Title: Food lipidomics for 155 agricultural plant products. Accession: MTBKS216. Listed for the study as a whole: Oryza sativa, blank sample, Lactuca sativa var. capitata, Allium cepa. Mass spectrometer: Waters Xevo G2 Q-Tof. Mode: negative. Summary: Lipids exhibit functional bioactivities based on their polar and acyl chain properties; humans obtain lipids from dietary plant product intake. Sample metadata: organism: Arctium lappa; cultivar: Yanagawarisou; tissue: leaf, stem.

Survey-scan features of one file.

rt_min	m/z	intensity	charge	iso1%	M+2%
8.94	124.053	2.4e2	-	-	-
8.94	691.435	1.8e2	-	-	-
8.95	694.451	3.5e2	-	-	-
8.96	142.882	3.4e2	-	-	-
8.96	100.931	2.6e2	-	-	-
8.96	729.421	1.6e2	-	-	-
8.96	199.807	2.6e2	-	-	-
8.96	106.041	2.6e2	-	-	-
8.96	791.426	2.3e2	-	-	-
8.96	110.038	1.7e2	-	-	-
8.96	1401.996	1.5e2	-	-	-
8.96	952.517	1.5e2	-	-	-
8.97	123.055	2.2e2	-	-	-
8.97	793.424	1.9e2	-	-	-
8.97	182.841	1.6e2	-	-	-
8.98	320.711	2.5e2	-	-	-
8.98	938.531	2.7e2	-	-	-
8.98	735.462	1.5e2	-	-	-
8.98	669.447	5.8e2	1	44	-
8.98	139.048	2.6e2	-	-	-
8.99	158.975	5.3e2	-	-	-
8.99	139.006	1.8e2	-	-	-
9.00	694.465	3.8e2	-	-	-
9.00	1445.987	2.1e2	-	-	-
9.00	112.997	2.0e2	-	-	-
9.00	110.035	1.7e2	-	-	-
9.01	937.521	3.1e2	-	-	-
9.01	224.899	2.1e2	-	-	-
9.01	697.480	5.5e2	-	-	-
9.01	756.439	2.6e2	-	-	-
9.02	691.422	2.2e2	-	-	-
9.02	137.007	1.9e2	-	-	-
9.02	938.554	2.1e2	-	-	-
9.03	694.443	5.2e2	-	-	-
9.03	791.410	1.8e2	-	-	-
9.03	670.467	1.8e2	-	-	-
9.03	753.427	1.5e2	-	-	-
9.03	691.436	2.1e2	-	-	-
9.04	698.481	3.0e2	-	-	-
9.04	952.512	2.4e2	-	-	-
9.04	672.470	6.3e2	1	51	-
9.04	124.052	2.1e2	-	-	-
9.05	127.050	1.5e2	-	-	-
9.05	195.812	3.8e2	-	-	-
9.05	322.716	2.5e2	-	-	-
9.05	106.038	2.2e2	-	-	-
9.06	793.443	3.1e2	-	-	-
9.06	669.457	5.8e2	-	-	-
9.06	694.454	4.5e2	-	-	-
9.06	670.440	3.9e2	-	-	-
9.06	144.882	3.5e2	-	-	-
9.06	195.808	3.1e2	-	-	-
9.06	182.836	2.5e2	-	-	-
9.06	756.450	2.1e2	1	53	-
9.07	951.517	3.1e2	-	-	-
9.07	123.055	1.9e2	-	-	-
9.08	148.051	1.7e2	-	-	-
9.08	793.425	2.1e2	-	-	-
9.08	322.710	2.8e2	-	-	-
9.08	146.966	2.2e2	-	-	-
9.09	691.439	3.6e2	-	-	-
9.09	187.941	3.5e2	-	-	-
9.09	698.499	3.3e2	-	-	-
9.09	129.019	1.9e2	-	-	-
9.09	669.449	5.6e2	-	-	-
9.09	670.461	2.4e2	-	-	-
9.10	697.470	5.0e2	-	-	-
9.10	142.881	2.7e2	-	-	-
9.11	937.535	3.6e2	-	-	-
9.11	756.462	2.9e2	-	-	-
9.11	199.805	1.7e2	-	-	-
9.11	545.502	2.4e2	-	-	-
9.11	134.037	2.2e2	-	-	-
9.11	124.054	1.9e2	-	-	-
9.11	696.480	6.3e2	-	-	-
9.12	158.976	2.5e2	-	-	-
9.12	127.051	3.8e2	-	-	-
9.12	106.040	3.0e2	-	-	-
9.13	197.808	3.8e2	-	-	-
9.13	758.463	3.2e2	-	-	-
9.13	123.057	2.0e2	-	-	-
9.14	671.667	3.2e2	-	-	-
9.14	1476.086	2.4e2	-	-	-
9.14	219.841	1.6e2	-	-	-
9.15	322.715	2.3e2	-	-	-
9.15	106.042	2.1e2	-	-	-
9.15	324.720	2.0e2	-	-	-
9.15	756.443	1.5e2	-	-	-
9.16	951.520	2.5e2	-	-	-
9.16	100.935	2.3e2	-	-	-
9.16	123.053	2.4e2	-	-	-
9.17	697.482	5.1e2	-	-	-
9.17	182.837	3.8e2	-	-	-
9.17	142.880	2.3e2	-	-	-
9.17	757.450	1.6e2	-	-	-
9.17	669.468	2.9e2	-	-	-
9.19	139.007	1.9e2	-	-	-
9.19	1490.053	1.5e2	-	-	-
9.20	756.464	5.6e2	-	-	-
9.20	157.928	1.6e2	-	-	-
9.21	673.477	4.3e2	-	-	-
9.21	100.930	2.2e2	-	-	-
9.21	322.710	2.2e2	-	-	-
9.22	100.934	3.9e2	-	-	-
9.22	951.535	2.3e2	-	-	-
9.22	937.536	3.6e2	-	-	-
9.22	694.454	3.4e2	-	-	-
9.22	195.812	3.2e2	-	-	-
9.22	769.435	2.1e2	-	-	-
9.23	158.972	2.0e2	-	-	-
9.24	791.422	1.7e2	-	-	-
9.25	142.885	2.5e2	-	-	-
9.25	100.933	2.8e2	-	-	-
9.25	645.659	1.7e2	-	-	-
9.26	826.658	2.4e2	-	-	-
9.27	545.496	4.3e2	-	-	-
9.27	802.568	2.5e2	-	-	-
9.27	697.488	4.9e2	-	-	-
9.27	670.460	4.0e2	-	-	-
9.28	729.407	1.8e2	-	-	-
9.28	645.648	3.9e2	-	-	-
9.28	939.549	3.0e2	-	-	-
9.29	758.456	2.3e2	-	-	-
9.29	148.049	1.6e2	-	-	-
9.30	692.435	2.5e2	-	-	-
9.30	150.068	1.6e2	-	-	-
9.31	320.715	3.1e2	-	-	-
9.31	691.439	5.9e2	-	-	-
9.31	123.054	2.0e2	-	-	-
9.31	939.527	1.7e2	-	-	-
9.31	732.445	1.6e2	-	-	-
9.32	673.482	4.0e2	-	-	-
9.32	756.439	3.4e2	-	-	-
9.32	322.713	2.4e2	-	-	-
9.32	158.972	1.8e2	-	-	-
9.32	124.047	3.6e2	-	-	-
9.32	142.880	3.6e2	-	-	-
9.32	870.620	2.5e2	-	-	-
9.32	255.827	2.3e2	-	-	-
9.32	953.518	1.9e2	-	-	-
9.32	833.517	1.6e2	-	-	-
9.32	698.485	2.9e2	-	-	-
9.32	134.034	2.8e2	-	-	-
9.32	1430.047	2.5e2	-	-	-
9.33	197.805	5.2e2	-	-	-
9.33	670.457	3.1e2	-	-	-
9.33	734.449	2.9e2	-	-	-
9.33	219.844	1.7e2	-	-	-
9.33	791.417	2.2e2	-	-	-
9.34	951.518	3.5e2	-	-	-
9.34	826.561	2.0e2	-	-	-
9.34	815.416	1.6e2	-	-	-
9.35	673.471	4.0e2	-	-	-
9.35	937.527	6.6e2	-	-	-
9.35	127.051	2.9e2	-	-	-
9.35	1432.028	2.2e2	-	-	-
9.35	769.431	2.0e2	-	-	-
9.36	697.488	5.2e2	-	-	-
9.36	699.507	3.1e2	-	-	-
9.37	939.538	2.3e2	1	45	-
9.37	293.171	2.0e2	-	-	-
9.37	696.464	6.3e2	-	-	-
9.37	694.447	5.4e2	-	-	-
9.37	691.426	3.6e2	-	-	-
9.37	753.426	1.5e2	-	-	-
9.37	219.846	1.7e2	-	-	-
9.38	952.516	2.3e2	1	60	-
9.38	794.436	1.7e2	-	-	-
9.38	144.877	3.4e2	-	-	-
9.38	673.481	2.8e2	-	-	-
9.39	756.459	2.6e2	-	-	-
9.40	123.058	1.8e2	-	-	-
9.41	937.525	6.6e2	-	-	-
9.41	1474.058	2.9e2	-	-	-
9.41	142.879	2.8e2	-	-	-
9.41	939.528	1.8e2	-	-	-
9.41	195.812	4.8e2	-	-	-
9.41	1432.063	2.8e2	-	-	-
9.41	824.557	2.7e2	-	-	-
9.41	545.488	2.5e2	-	-	-
9.41	139.007	1.9e2	-	-	-
9.41	182.838	1.6e2	-	-	-
9.41	224.893	1.5e2	-	-	-
9.42	734.465	2.2e2	-	-	-
9.42	691.438	2.2e2	-	-	-
9.42	109.036	5.2e2	-	-	-
9.42	134.038	2.5e2	-	-	-
9.42	780.447	1.6e2	-	-	-
9.42	139.052	1.9e2	-	-	-
9.42	146.964	1.5e2	-	-	-
9.43	756.453	1.6e2	-	-	-
9.43	694.459	6.4e2	-	-	-
9.43	144.883	3.7e2	-	-	-
9.43	974.856	2.4e2	-	-	-
9.43	107.028	1.6e2	-	-	-
9.44	158.976	2.6e2	-	-	-
9.44	322.713	2.2e2	-	-	-
9.44	134.031	2.3e2	-	-	-
9.45	150.066	1.8e2	-	-	-
9.45	691.417	1.7e2	-	-	-
9.45	142.883	3.6e2	-	-	-
9.45	100.932	3.1e2	-	-	-
9.45	734.474	2.1e2	-	-	-
9.45	937.538	1.7e2	-	-	-
9.46	1475.082	3.8e2	-	-	-
9.46	729.427	2.4e2	-	-	-
9.46	142.879	2.3e2	-	-	-
9.46	973.859	2.1e2	-	-	-
9.46	324.714	1.8e2	-	-	-
9.47	974.863	2.5e2	-	-	-
9.47	120.053	2.3e2	-	-	-
9.47	938.544	2.2e2	-	-	-
9.47	1054.958	3.3e2	-	-	-
9.47	197.809	2.8e2	-	-	-
9.47	187.943	2.0e2	-	-	-
9.47	231.934	1.8e2	-	-	-
9.48	322.713	3.2e2	-	-	-
9.48	320.718	3.2e2	-	-	-
9.48	106.038	2.4e2	-	-	-
9.48	134.031	2.0e2	-	-	-
9.48	123.055	1.7e2	-	-	-
9.49	1053.940	3.5e2	-	-	-
9.49	758.451	2.0e2	-	-	-
9.49	219.847	3.0e2	-	-	-
9.51	545.489	3.9e2	-	-	-
9.51	195.815	3.2e2	-	-	-
9.51	144.876	2.1e2	-	-	-
9.51	195.807	3.2e2	-	-	-
9.51	144.882	3.0e2	-	-	-
9.52	973.850	1.7e2	-	-	-
9.52	670.450	1.9e2	-	-	-
9.53	672.472	6.5e2	-	-	-
9.53	769.425	3.1e2	-	-	-
9.54	146.963	4.4e2	-	-	-
9.54	138.018	1.6e2	-	-	-
9.54	123.055	3.2e2	-	-	-
9.55	698.490	3.0e2	-	-	-
9.55	763.452	1.7e2	-	-	-
9.56	937.534	3.2e2	-	-	-
9.56	952.529	1.6e2	-	-	-
9.56	694.447	4.9e2	-	-	-
9.56	100.932	3.5e2	-	-	-
9.56	106.042	2.0e2	-	-	-
9.56	124.051	1.9e2	-	-	-
9.56	195.810	1.5e2	-	-	-
9.56	754.437	2.3e2	-	-	-
9.57	322.711	2.2e2	-	-	-
9.57	672.462	6.5e2	-	-	-
9.57	187.945	3.0e2	-	-	-
9.57	732.447	2.4e2	-	-	-
9.57	758.474	1.5e2	-	-	-
9.58	793.431	2.1e2	-	-	-
9.58	951.522	2.8e2	-	-	-
9.58	756.438	2.5e2	-	-	-
9.58	226.898	2.0e2	-	-	-
9.59	140.044	1.8e2	-	-	-
9.59	691.435	2.6e2	-	-	-
9.59	694.459	5.3e2	-	-	-
9.60	545.493	3.6e2	-	-	-
9.60	951.499	3.6e2	-	-	-
9.60	127.050	2.0e2	-	-	-
9.60	136.053	1.9e2	-	-	-
9.61	320.716	3.1e2	-	-	-
9.62	142.878	2.1e2	-	-	-
9.62	148.053	2.0e2	-	-	-
9.62	780.453	1.9e2	-	-	-
9.62	136.047	1.7e2	-	-	-
9.62	158.972	3.0e2	-	-	-
9.63	100.932	3.7e2	-	-	-
9.63	162.892	1.7e2	-	-	-
9.64	144.880	3.9e2	-	-	-
9.64	121.040	2.0e2	-	-	-
9.64	756.463	2.0e2	-	-	-
9.64	182.836	1.7e2	-	-	-
9.64	199.805	1.7e2	-	-	-
9.65	134.039	4.5e2	-	-	-
9.65	123.054	2.1e2	-	-	-
9.65	187.944	1.6e2	-	-	-
9.65	696.472	4.5e2	-	-	-
9.66	938.539	3.0e2	-	-	-
9.66	937.536	2.5e2	-	-	-
9.66	1004.857	2.5e2	-	-	-
9.66	158.976	2.4e2	-	-	-
9.67	120.056	1.8e2	-	-	-
9.67	769.431	2.0e2	-	-	-
9.67	181.934	1.7e2	-	-	-
9.67	131.036	1.6e2	-	-	-
9.68	226.902	4.3e2	-	-	-
9.68	127.049	1.9e2	-	-	-
9.69	100.935	3.6e2	-	-	-
9.69	545.482	4.1e2	-	-	-
9.69	691.425	1.5e2	-	-	-
9.69	106.037	5.0e2	-	-	-
9.69	734.467	2.0e2	-	-	-
9.70	197.807	2.7e2	-	-	-
9.71	142.877	3.4e2	-	-	-
9.71	698.490	2.8e2	-	-	-
9.71	199.797	2.4e2	-	-	-
9.71	673.467	2.3e2	-	-	-
9.71	699.503	3.1e2	-	-	-
9.71	758.454	1.7e2	-	-	-
9.72	754.431	2.6e2	-	-	-
9.72	939.537	2.2e2	-	-	-
9.73	691.439	1.5e2	-	-	-
9.74	158.972	3.4e2	-	-	-
9.74	139.006	3.3e2	-	-	-
9.74	756.450	2.0e2	-	-	-
9.74	669.452	5.8e2	-	-	-
9.74	672.461	5.6e2	-	-	-
9.74	694.463	2.9e2	-	-	-
9.74	142.881	2.9e2	-	-	-
9.74	124.049	2.5e2	-	-	-
9.74	106.043	1.5e2	-	-	-
9.75	197.804	3.5e2	-	-	-
9.75	322.716	2.1e2	-	-	-
9.75	148.049	2.1e2	-	-	-
9.76	226.900	1.8e2	-	-	-
9.76	545.487	2.6e2	-	-	-
9.76	694.453	2.5e2	-	-	-
9.76	201.957	2.0e2	-	-	-
9.76	138.022	1.9e2	-	-	-
9.76	673.676	1.6e2	-	-	-
9.77	199.806	1.7e2	-	-	-
9.78	672.474	4.7e2	1	64	-
9.78	182.837	1.8e2	-	-	-
9.78	377.276	1.6e2	-	-	-
9.79	195.810	2.5e2	-	-	-
9.79	127.048	2.4e2	-	-	-
9.79	758.448	1.8e2	-	-	-
9.79	130.044	2.0e2	-	-	-
9.79	146.966	2.1e2	-	-	-
9.79	756.452	1.8e2	-	-	-
9.80	106.043	3.0e2	-	-	-
9.80	322.722	3.0e2	-	-	-
9.80	670.453	3.9e2	-	-	-
9.80	106.039	2.7e2	-	-	-
9.81	791.413	1.9e2	-	-	-
9.81	938.538	3.5e2	1	77	-
9.81	144.880	3.4e2	-	-	-
9.81	951.506	3.3e2	-	-	-
9.81	100.931	3.0e2	-	-	-
9.81	763.474	2.4e2	-	-	-
9.81	758.461	1.7e2	-	-	-
9.83	158.972	2.7e2	-	-	-
9.84	729.402	2.1e2	-	-	-
9.84	130.040	1.5e2	-	-	-
9.84	109.037	4.4e2	-	-	-
9.84	100.935	3.6e2	-	-	-
9.84	485.283	3.4e2	-	-	-
9.85	545.496	2.5e2	-	-	-
9.85	322.709	1.7e2	-	-	-
9.85	1002.832	2.9e2	-	-	-
9.85	673.461	2.0e2	-	-	-
9.87	195.810	1.9e2	-	-	-
9.87	318.719	1.8e2	-	-	-
9.88	697.484	6.0e2	-	-	-
9.88	136.054	1.8e2	-	-	-
9.89	694.444	3.9e2	-	-	-
9.89	137.031	2.2e2	-	-	-
9.89	802.550	1.7e2	-	-	-
9.90	694.455	2.8e2	-	-	-
9.90	691.438	2.2e2	-	-	-
9.90	124.053	1.8e2	-	-	-
9.90	1051.875	1.7e2	-	-	-
9.90	187.941	2.9e2	-	-	-
9.90	123.055	1.9e2	-	-	-
9.90	485.284	1.8e2	-	-	-
9.90	324.718	1.5e2	-	-	-
9.91	142.881	2.8e2	-	-	-
9.92	669.449	5.8e2	-	-	-
9.92	545.488	1.8e2	-	-	-
9.92	696.478	5.1e2	-	-	-
9.92	322.712	3.3e2	-	-	-
9.92	699.490	1.6e2	-	-	-
9.92	672.470	5.7e2	1	43	-
9.93	219.846	2.7e2	-	-	-
9.93	106.040	2.4e2	-	-	-
9.93	127.050	2.2e2	-	-	-
9.93	130.041	1.5e2	-	-	-
9.93	756.436	2.3e2	-	-	-
9.95	696.466	5.9e2	-	-	-
9.95	197.811	2.4e2	-	-	-
9.95	144.882	2.2e2	-	-	-
9.95	694.456	3.2e2	-	-	-
9.95	158.976	3.1e2	-	-	-
9.95	221.842	1.7e2	-	-	-
9.95	226.901	1.9e2	-	-	-
9.95	952.531	1.9e2	-	-	-
9.96	937.523	4.5e2	-	-	-
9.96	201.956	2.2e2	-	-	-
9.96	1051.891	1.9e2	-	-	-
9.96	951.514	2.8e2	-	-	-
9.96	1051.877	2.3e2	-	-	-
9.96	137.009	1.7e2	-	-	-
9.97	146.963	2.9e2	-	-	-
9.97	697.482	6.2e2	-	-	-
9.97	195.808	3.3e2	-	-	-
9.97	691.435	2.6e2	1	49	-
9.98	171.066	2.1e2	-	-	-
9.98	754.419	1.6e2	-	-	-
